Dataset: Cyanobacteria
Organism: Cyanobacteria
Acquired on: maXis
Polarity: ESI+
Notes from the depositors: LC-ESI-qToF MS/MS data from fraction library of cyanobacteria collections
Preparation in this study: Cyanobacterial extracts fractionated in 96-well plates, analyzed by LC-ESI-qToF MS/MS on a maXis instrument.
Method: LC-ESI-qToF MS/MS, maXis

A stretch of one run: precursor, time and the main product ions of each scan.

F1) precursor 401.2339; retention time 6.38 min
very strong [> 50 %]: m/z 301.141,399.210
strong [20–50 %]: m/z 399.304,131.059,287.140,315.154,197.133,260.012,382.368,359.218,369.954,218.111,235.135,204.107,219.094,362.901,291.194,374.893,250.901,237.047,295.127
medium [5–20 %]: m/z 248.238,313.203,343.213,399.173,303.143

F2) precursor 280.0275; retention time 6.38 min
very strong [> 50 %]: m/z 149.022
medium [5–20 %]: m/z 150.025,270.141,116.053,55.977,232.974,197.970,205.089,278.215,239.970,231.962,146.062,221.170,278.169,121.026,234.190,99.040,162.095,229.976,217.981,108.089,214.983
weak [≤ 5 %]: m/z 213.922

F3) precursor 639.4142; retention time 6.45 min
very strong [> 50 %]: m/z 639.407
strong [20–50 %]: m/z 359.219
medium [5–20 %]: m/z 360.216,199.089,363.193,375.191,361.234,363.256
weak [≤ 5 %]: m/z 425.902,360.298,427.328,570.147,215.097,371.169,502.943,533.800,171.063,229.105,363.109,402.942,329.259,594.812,243.110,301.149,362.235,420.795,447.259,348.154,302.141,287.144,553.309

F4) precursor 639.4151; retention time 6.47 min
very strong [> 50 %]: m/z 639.408
strong [20–50 %]: m/z 361.232
medium [5–20 %]: m/z 359.219,360.221,301.139,362.230
weak [≤ 5 %]: m/z 271.154,513.826,171.065,364.261,159.117,375.214,397.206,226.953,365.265,335.219,536.752,245.072,263.119,637.366,271.078,282.903,528.822,302.142,510.853,532.821,553.323,360.295,532.398,230.130,261.037,437.162,513.244,586.835,635.895,363.198

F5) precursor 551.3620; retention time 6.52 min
very strong [> 50 %]: m/z 551.354
weak [≤ 5 %]: m/z 425.207,259.108,271.137,301.143,465.247,199.092,527.235,407.205,274.148,277.171,155.066,412.867,538.367,549.283,215.088,302.140,293.158,356.853,528.245,156.072,230.928,171.064,186.079,473.898,223.143,307.146,435.032,468.803

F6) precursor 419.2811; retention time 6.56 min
very strong [> 50 %]: m/z 419.275
medium [5–20 %]: m/z 171.063,269.955,127.040,366.681,333.160,145.947,245.194,350.888,402.152,195.035,216.922,370.878,157.042,410.396,282.018,357.839,287.748,293.132,353.250,387.237,308.869

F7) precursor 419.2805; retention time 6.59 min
very strong [> 50 %]: m/z 419.274
medium [5–20 %]: m/z 378.362,254.874,333.152,226.953,297.076,144.039,294.137,171.063,237.151,222.899,275.116,282.906,222.969,202.029,313.197
weak [≤ 5 %]: m/z 187.068,218.117,417.229,288.920

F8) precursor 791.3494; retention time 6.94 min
very strong [> 50 %]: m/z 791.343,789.339
strong [20–50 %]: m/z 678.255
medium [5–20 %]: m/z 579.191,676.250,679.254,234.109,789.432,371.185,121.103,677.258,679.755,714.749,789.473,755.012,466.195,547.759,271.137,499.250,387.230,545.256,455.314,581.193,645.785,231.100,433.203,673.108,747.396,270.319,392.295,403.027,697.917,453.176,109.094,429.260,684.787

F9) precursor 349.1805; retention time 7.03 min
very strong [> 50 %]: m/z 349.176
strong [20–50 %]: m/z 347.215
medium [5–20 %]: m/z 220.143,261.145,302.179,217.122,301.175,235.130,221.146
weak [≤ 5 %]: m/z 128.956,262.151,198.102,233.156,298.175,133.095,330.214,273.140,329.201,234.154,238.189,275.162,275.213,308.061,105.067,162.101,290.187,271.321,303.876,334.200,260.170,263.157,271.268,272.285,249.142

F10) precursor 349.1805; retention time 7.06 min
very strong [> 50 %]: m/z 261.144,347.215
strong [20–50 %]: m/z 329.207,347.130,209.114,269.125,243.095,220.148,301.178,235.093,303.231,319.071,193.083,187.109,289.218,275.155,279.223,347.176,262.148,255.144,241.014,260.172
medium [5–20 %]: m/z 249.148

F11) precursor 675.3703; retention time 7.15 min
very strong [> 50 %]: m/z 349.178
strong [20–50 %]: m/z 350.174
medium [5–20 %]: m/z 672.379,196.087,363.215,163.070,231.164,338.232,405.135,609.252,401.154,568.318,349.786,365.146,370.240,463.222,612.740,351.197,351.173,369.243,158.966,211.064,348.217,359.218,636.707
weak [≤ 5 %]: m/z 347.216

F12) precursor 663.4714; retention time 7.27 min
very strong [> 50 %]: m/z 345.237
medium [5–20 %]: m/z 341.208,201.127,343.219,207.090,342.149,158.963,165.128,243.939,369.227,613.888,137.092,226.955,346.234

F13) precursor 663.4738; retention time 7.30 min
very strong [> 50 %]: m/z 345.239
medium [5–20 %]: m/z 341.209,343.216,346.239,266.142,342.156,151.076,457.167,271.189,344.143,377.016,536.774,646.401,317.217,73.875,357.237,256.972,513.076,598.832,235.129,288.913,294.878,595.127,261.143,425.893,226.949,551.776,395.881
weak [≤ 5 %]: m/z 342.215

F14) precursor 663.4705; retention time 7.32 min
very strong [> 50 %]: m/z 345.238
strong [20–50 %]: m/z 663.464
medium [5–20 %]: m/z 343.223,346.240,341.212,344.229,209.128,545.743,342.217
weak [≤ 5 %]: m/z 361.213,398.893,342.167,577.766,588.976,201.127,338.243,343.107,429.177,143.082,350.181,140.120,340.310,555.307,633.827,328.255,291.062

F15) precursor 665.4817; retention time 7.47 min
very strong [> 50 %]: m/z 665.474
medium [5–20 %]: m/z 343.222,663.469,173.097,385.237,315.185,386.232,201.164,465.341,159.119,301.221,276.158,345.216,538.510,221.896,331.190,277.178,346.241,650.518,275.161,384.251,637.467
weak [≤ 5 %]: m/z 209.142

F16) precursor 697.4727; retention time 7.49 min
very strong [> 50 %]: m/z 361.234
strong [20–50 %]: m/z 315.191,362.236
medium [5–20 %]: m/z 234.158,343.223,359.217,275.161,316.197
weak [≤ 5 %]: m/z 235.128,360.222,289.180,697.465,344.231,249.146,237.143,303.191,287.193

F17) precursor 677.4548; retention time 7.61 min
very strong [> 50 %]: m/z 343.223
strong [20–50 %]: m/z 361.231
medium [5–20 %]: m/z 344.230,384.235,344.133,288.934,175.150,319.223,385.238,367.241,468.915,166.124,338.038,575.797,305.096,331.218,386.251,675.044,250.121,370.878,514.769,337.161,332.887,483.290,582.441,675.374,675.443

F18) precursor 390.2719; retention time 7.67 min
very strong [> 50 %]: m/z 390.269
strong [20–50 %]: m/z 241.174,149.019,135.055,253.076
medium [5–20 %]: m/z 347.238,279.189,388.256,123.115,297.972,325.190,221.102,246.161,343.210,170.990,291.215,387.199,220.109,263.235

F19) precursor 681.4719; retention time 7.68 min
very strong [> 50 %]: m/z 343.223
strong [20–50 %]: m/z 344.226
medium [5–20 %]: m/z 362.237,345.229,361.231,359.212,434.899,346.246,385.242,295.706,359.166,165.130,242.921,88.981,296.206,591.211,330.119,183.118,387.174,442.461,517.804,341.207,235.127,297.107,315.192,359.298,222.089,386.233,288.914,314.184,360.880,618.701,354.189,663.301,678.455
weak [≤ 5 %]: m/z 367.213

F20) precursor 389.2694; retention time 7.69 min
very strong [> 50 %]: m/z 389.265
medium [5–20 %]: m/z 387.250
weak [≤ 5 %]: m/z 254.163,153.092,355.866,157.077,279.179,129.069,387.128,346.900,319.219

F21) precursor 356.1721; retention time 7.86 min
very strong [> 50 %]: m/z 356.168
medium [5–20 %]: m/z 124.053,288.919,140.075,278.850,225.172,207.139,298.309,279.249,334.910,191.144,119.087,313.278,257.107

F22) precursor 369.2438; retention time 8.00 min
very strong [> 50 %]: m/z 369.240
medium [5–20 %]: m/z 324.326,143.092,201.160,283.171,302.192,159.114,189.129,107.084,367.210,255.166,235.136,134.105,215.146,155.085,205.118,308.222
weak [≤ 5 %]: m/z 131.084,161.126,210.992,307.199,118.075,342.860,367.238

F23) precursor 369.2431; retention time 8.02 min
very strong [> 50 %]: m/z 367.223,147.077,214.918,301.189,285.180,352.165,95.087,209.134,310.192,270.272,275.196,142.075,198.126,147.112,183.118
strong [20–50 %]: m/z 190.126,367.258,253.195,344.904,176.150,187.147,272.094,325.225,353.249,161.129,247.145,312.221,328.399

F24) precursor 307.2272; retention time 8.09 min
very strong [> 50 %]: m/z 307.223
medium [5–20 %]: m/z 261.224
weak [≤ 5 %]: m/z 139.108,238.945,179.113,175.153,156.895,261.256,149.128,242.195,161.126,259.194,304.918,136.113,119.078,193.085,269.148,305.165,191.138,137.092,305.266,126.889,219.094,304.831

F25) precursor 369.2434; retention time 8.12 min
very strong [> 50 %]: m/z 190.017,313.176,304.267,173.097,289.080,367.394,273.947

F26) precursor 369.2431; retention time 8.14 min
very strong [> 50 %]: m/z 369.239
medium [5–20 %]: m/z 277.207,187.057,365.413,214.260,245.091,285.216,367.230,219.132,213.998,213.035,298.130
weak [≤ 5 %]: m/z 272.141

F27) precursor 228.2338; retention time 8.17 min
very strong [> 50 %]: m/z 228.230
medium [5–20 %]: m/z 145.927,109.100,182.020,185.116,199.097,186.956,195.104,212.144,130.997,163.935

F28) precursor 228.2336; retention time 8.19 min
very strong [> 50 %]: m/z 228.231
medium [5–20 %]: m/z 145.927,190.173,194.132,155.003
weak [≤ 5 %]: m/z 159.064,176.972,184.921,199.117,181.119,186.957,202.085,149.062,178.972,188.981,176.084,210.228,221.143,208.118,160.001,180.097,163.938,184.961,185.083,218.937,130.156,221.048,113.963,180.982,185.994

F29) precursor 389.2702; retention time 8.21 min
very strong [> 50 %]: m/z 387.245,167.067,219.096,255.168
strong [20–50 %]: m/z 119.076,220.101,208.970,233.113,251.050,345.236,149.028,229.047,368.283,292.273,322.897,99.048,327.174,147.086,318.943,350.908,188.055,371.243,387.194,327.200,98.980,245.110,329.237,370.262,382.306,145.097,277.136,287.157,120.862,294.314,291.196,179.092

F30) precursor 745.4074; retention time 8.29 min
very strong [> 50 %]: m/z 384.190
strong [20–50 %]: m/z 385.194
medium [5–20 %]: m/z 402.198,387.250,386.194,388.251,285.153,586.288,389.238,189.211,389.273,472.870,313.256,374.092,219.094,301.158,317.136,379.908,376.058,445.186,670.022,468.544,743.440,272.067,576.771,369.231,383.279,416.136,741.392,362.926,226.956
weak [≤ 5 %]: m/z 381.292

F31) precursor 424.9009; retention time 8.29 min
very strong [> 50 %]: m/z 384.188
medium [5–20 %]: m/z 272.070,288.918,385.195,273.080,384.769,376.892,395.264,345.270,296.202,250.974,266.282,269.056,386.198,163.103,384.273,387.189,301.151
weak [≤ 5 %]: m/z 291.082,329.218,402.204,220.928

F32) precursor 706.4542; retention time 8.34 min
very strong [> 50 %]: m/z 345.238
medium [5–20 %]: m/z 389.263,346.246,123.089,362.941,183.075,388.778,349.273,703.001,87.034,388.221,528.832,704.389,329.057,432.189,501.240,226.952,431.926,577.514,575.101,203.094,362.910,384.196,703.387,159.962,365.208,500.127,302.138,361.210,511.226,625.030,347.247

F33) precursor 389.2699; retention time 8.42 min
very strong [> 50 %]: m/z 303.190,371.258,387.236
strong [20–50 %]: m/z 343.229,303.221,207.116,331.264,205.107,319.754,106.963,149.021,220.135,331.233,301.208,188.150,221.149,100.068,138.986,237.145,163.111,302.227,309.218,348.291,369.227,155.070,167.082,329.248,261.178,261.201,262.193,330.328,372.262,135.079,273.176,304.202,322.168

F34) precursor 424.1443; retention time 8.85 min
very strong [> 50 %]: m/z 424.142
strong [20–50 %]: m/z 275.106
medium [5–20 %]: m/z 277.102,116.050,220.938,288.921,229.059,421.895,313.210,295.196,195.121,357.027
weak [≤ 5 %]: m/z 95.050,177.028,203.066,249.071,256.131,276.106,328.866,386.224,201.082,261.102,310.077,378.026,330.899,349.787,307.082,357.155,375.187,402.240,323.936,206.106,229.963

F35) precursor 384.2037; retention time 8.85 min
very strong [> 50 %]: m/z 384.199
medium [5–20 %]: m/z 381.296,153.161,377.914,134.098,235.158
weak [≤ 5 %]: m/z 252.883,382.431,171.013

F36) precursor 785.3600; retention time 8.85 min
very strong [> 50 %]: m/z 424.141,426.138
strong [20–50 %]: m/z 275.106,425.142
medium [5–20 %]: m/z 427.143,116.053,276.106,277.105,307.078,309.075
weak [≤ 5 %]: m/z 278.107,370.855,273.098,430.914,669.838,397.115,434.883,567.873,229.974,373.820,127.037,239.968,273.279,291.226,566.883,253.086,425.832,65.064,117.052,310.095,429.146

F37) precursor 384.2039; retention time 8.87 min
very strong [> 50 %]: m/z 384.199
medium [5–20 %]: m/z 313.202,288.312,373.734,283.261,315.236,332.221,289.248,163.004,183.098,211.122,339.192,295.191,382.298,382.259

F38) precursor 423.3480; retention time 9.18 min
very strong [> 50 %]: m/z 223.151,213.044,327.678,288.913,404.113,226.952

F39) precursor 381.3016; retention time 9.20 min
very strong [> 50 %]: m/z 109.099,365.338
strong [20–50 %]: m/z 306.860,109.048,239.175,342.274,301.165,337.295,110.102,378.246,306.275,341.233,379.240,378.285,174.934,272.045,332.288,162.123,233.153,296.195,378.776

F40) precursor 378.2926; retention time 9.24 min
very strong [> 50 %]: m/z 106.954,268.277,267.267,313.246,208.171,376.246
